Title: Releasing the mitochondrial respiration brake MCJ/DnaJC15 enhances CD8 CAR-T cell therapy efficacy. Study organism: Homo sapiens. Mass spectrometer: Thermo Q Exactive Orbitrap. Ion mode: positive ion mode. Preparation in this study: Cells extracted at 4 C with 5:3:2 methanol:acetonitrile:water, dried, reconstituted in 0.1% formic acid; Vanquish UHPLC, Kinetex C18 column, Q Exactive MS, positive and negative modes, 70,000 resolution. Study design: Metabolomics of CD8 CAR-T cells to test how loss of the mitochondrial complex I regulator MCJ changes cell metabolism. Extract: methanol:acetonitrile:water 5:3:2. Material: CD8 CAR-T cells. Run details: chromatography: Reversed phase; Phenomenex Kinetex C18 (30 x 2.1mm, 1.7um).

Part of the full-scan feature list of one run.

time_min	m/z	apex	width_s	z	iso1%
0.91	192.138	1.7e4	5	-	-
0.91	176.118	1.7e4	3	-	-
0.91	158.071	1.4e4	3	-	-
0.93	340.394	1.7e4	2	-	-
0.95	594.493	4.4e4	2	-	-
0.95	357.147	1.6e4	5	-	-
0.95	203.933	1.2e4	3	-	-
0.95	123.971	1.1e4	3	-	-
0.96	146.988	1.2e5	3	-	-
0.96	342.860	4.2e4	3	-	-
0.96	510.783	2.8e4	2	-	-
0.96	785.653	1.7e4	3	-	-
0.96	136.048	1.5e4	3	-	-
0.96	315.178	1.4e4	3	-	-
0.97	146.975	1.4e5	2	-	-
0.97	186.009	3.6e4	3	-	-
0.97	637.493	3.2e4	3	-	-
0.97	910.528	1.1e4	4	-	-
0.98	121.966	1.4e5	2	-	-
0.98	123.964	7.8e4	3	-	-
0.98	152.959	5.3e4	3	-	-
0.98	174.149	2.5e4	3	-	-
0.98	153.139	2.0e5	3	-	-
0.98	102.128	1.8e5	3	-	-
0.98	118.086	1.8e5	1	-	-
0.98	109.076	1.8e5	3	-	-
0.98	113.107	1.6e5	3	-	-
0.98	141.139	1.5e5	3	-	-
0.98	342.337	1.5e5	3	-	-
0.98	213.138	1.5e5	3	1	18
0.98	137.046	1.5e5	3	-	-
0.98	102.091	1.4e5	2	-	-
0.98	139.123	1.4e5	3	-	-
0.98	158.998	1.3e5	2	-	-
0.98	264.844	1.3e5	3	-	-
0.98	190.912	1.3e5	3	-	-
0.98	449.348	1.3e5	3	-	-
0.98	206.886	1.2e5	3	-	-
0.98	235.913	1.2e5	2	-	-
0.98	233.915	1.2e5	3	-	-
0.98	800.557	1.1e5	3	1	47
0.98	184.907	1.1e5	3	-	-
0.98	273.167	1.1e5	3	-	-
0.98	290.847	1.1e5	2	-	-
0.98	478.835	1.1e5	3	-	-
0.98	248.870	1.0e5	2	-	-
0.98	114.066	1.0e5	3	-	-
0.98	146.118	1.0e5	2	-	-
0.98	223.074	9.6e4	2	-	-
0.98	462.861	8.9e4	2	-	-
0.98	174.938	8.7e4	2	-	-
0.98	108.081	8.7e4	2	-	-
0.98	168.933	8.7e4	3	-	-
0.98	112.087	8.6e4	1	-	-
0.98	97.076	8.4e4	3	-	-
0.98	121.076	8.4e4	3	-	-
0.98	173.071	8.3e4	3	-	-
0.98	292.202	8.3e4	2	-	-
0.98	155.154	8.2e4	2	-	-
0.98	479.359	8.2e4	3	-	-
0.98	131.962	8.0e4	3	-	-
0.98	494.809	8.0e4	3	-	-
0.98	394.874	7.6e4	3	-	-
0.98	311.016	7.6e4	2	-	-
0.98	165.077	7.6e4	3	-	-
0.98	232.896	7.5e4	3	-	-
0.98	368.352	7.3e4	3	-	-
0.98	410.847	7.3e4	3	-	-
0.98	157.133	7.3e4	3	-	-
0.98	159.149	7.2e4	3	-	-
0.98	277.105	7.1e4	3	-	-
0.98	100.076	6.9e4	3	-	-
0.98	88.112	6.9e4	3	-	-
0.98	195.080	6.9e4	2	-	-
0.98	266.842	6.6e4	3	-	-
0.98	365.157	6.6e4	3	-	-
0.98	482.312	6.4e4	3	-	-
0.98	215.125	6.3e4	3	-	-
0.98	96.922	6.2e4	3	-	-
0.98	321.131	6.2e4	3	-	-
0.98	160.996	6.1e4	3	-	-
0.98	184.181	6.1e4	3	-	-
0.98	798.540	6.1e4	3	-	-
0.98	150.977	6.0e4	3	-	-
0.98	267.101	5.9e4	3	-	-
0.98	147.091	5.8e4	3	-	-
0.98	133.076	5.8e4	2	-	-
0.98	151.123	5.8e4	2	-	-
0.98	125.107	5.7e4	2	-	-
0.98	170.071	5.7e4	3	-	-
0.98	155.118	5.7e4	3	-	-
0.98	87.734	5.5e4	2	-	-
0.98	223.048	5.5e4	3	-	-
0.98	426.822	5.5e4	3	-	-
0.98	304.300	5.3e4	3	-	-
0.98	160.006	5.2e4	3	-	-
0.98	286.951	5.0e4	2	-	-
0.98	331.209	4.6e4	3	-	-
0.98	160.133	4.6e4	1	-	-
0.98	562.796	4.5e4	3	-	-
0.98	186.923	4.5e4	3	-	-
0.98	136.112	4.5e4	2	-	-
0.98	693.614	4.4e4	3	-	-
0.98	135.092	4.4e4	3	-	-
0.98	550.628	4.4e4	3	-	-
0.98	250.868	4.3e4	3	-	-
0.98	147.055	4.3e4	3	-	-
0.98	378.900	4.3e4	3	-	-
0.98	326.887	4.2e4	3	-	-
0.98	170.949	4.0e4	3	-	-
0.98	257.128	3.7e4	3	-	-
0.98	245.056	3.7e4	3	-	-
0.98	173.043	3.6e4	4	-	-
0.98	630.784	3.5e4	3	-	-
0.98	358.834	3.5e4	1	-	-
0.98	130.065	3.3e4	3	-	-
0.98	173.107	3.2e4	3	-	-
0.98	404.236	3.2e4	3	-	-
0.98	449.323	3.1e4	3	-	-
0.98	158.071	3.0e4	3	-	-
0.98	172.907	2.8e4	3	-	-
0.98	301.041	2.7e4	3	-	-
0.98	550.556	2.4e4	2	-	-
0.98	218.108	2.4e4	3	-	-
0.98	281.116	2.4e4	4	-	-
